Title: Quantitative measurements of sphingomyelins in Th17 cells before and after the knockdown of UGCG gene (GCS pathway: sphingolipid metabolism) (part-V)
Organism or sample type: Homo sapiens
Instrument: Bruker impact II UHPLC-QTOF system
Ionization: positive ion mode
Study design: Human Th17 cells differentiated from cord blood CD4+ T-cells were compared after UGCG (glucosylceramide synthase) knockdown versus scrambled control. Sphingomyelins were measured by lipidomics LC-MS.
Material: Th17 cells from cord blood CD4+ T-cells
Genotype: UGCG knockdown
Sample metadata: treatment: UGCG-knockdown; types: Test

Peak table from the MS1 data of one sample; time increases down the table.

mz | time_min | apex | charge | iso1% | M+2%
888.472 | 5.89 | 2.4e3 | 1 | 56 | -
781.048 | 5.89 | 1.1e3 | - | - | -
805.492 | 5.89 | 9.5e2 | - | - | -
925.512 | 5.89 | 9.0e2 | - | - | -
733.006 | 5.89 | 9.0e2 | - | - | -
734.031 | 5.89 | 8.8e2 | - | - | -
909.539 | 5.90 | 5.0e3 | 1 | 56 | -
894.367 | 5.90 | 2.5e3 | - | - | -
880.433 | 5.90 | 2.3e3 | - | - | -
827.592 | 5.90 | 1.4e3 | 2 | 74 | -
732.901 | 5.90 | 1.2e3 | - | - | -
732.842 | 5.90 | 1.1e3 | 2 | 97 | -
732.176 | 5.90 | 1.0e3 | - | - | -
733.034 | 5.90 | 9.5e2 | 3 | 146 | -
924.454 | 5.90 | 7.8e2 | - | - | -
916.519 | 5.91 | 5.6e3 | - | - | -
907.481 | 5.91 | 5.1e3 | - | - | -
864.458 | 5.91 | 4.0e3 | 1 | 39 | -
580.574 | 5.91 | 2.3e3 | - | - | -
892.368 | 5.91 | 2.2e3 | 1 | 41 | -
930.444 | 5.91 | 1.6e3 | - | - | -
948.461 | 5.91 | 1.1e3 | 1 | 85 | -
684.490 | 5.91 | 1.0e3 | 3 | 85 | -
871.404 | 5.91 | 9.6e2 | - | - | -
946.411 | 5.91 | 8.8e2 | - | - | -
856.484 | 5.91 | 8.1e2 | - | - | -
805.580 | 5.92 | 1.1e3 | 2 | 80 | -
829.674 | 5.92 | 9.0e2 | - | - | -
599.513 | 5.93 | 4.0e3 | 1 | 57 | -
683.496 | 5.93 | 1.4e3 | - | - | -
793.588 | 5.93 | 1.1e3 | - | - | -
864.260 | 5.93 | 1.0e3 | - | - | -
837.540 | 5.93 | 9.7e2 | - | - | -
838.601 | 5.93 | 8.7e2 | - | - | -
637.469 | 5.94 | 3.0e3 | 1 | 64 | -
621.496 | 5.94 | 2.8e3 | 1 | 54 | -
575.499 | 5.94 | 2.5e3 | 1 | 43 | -
755.479 | 5.94 | 1.2e3 | 1 | 60 | -
523.468 | 5.94 | 1.0e3 | - | - | -
694.463 | 5.94 | 8.4e2 | - | - | -
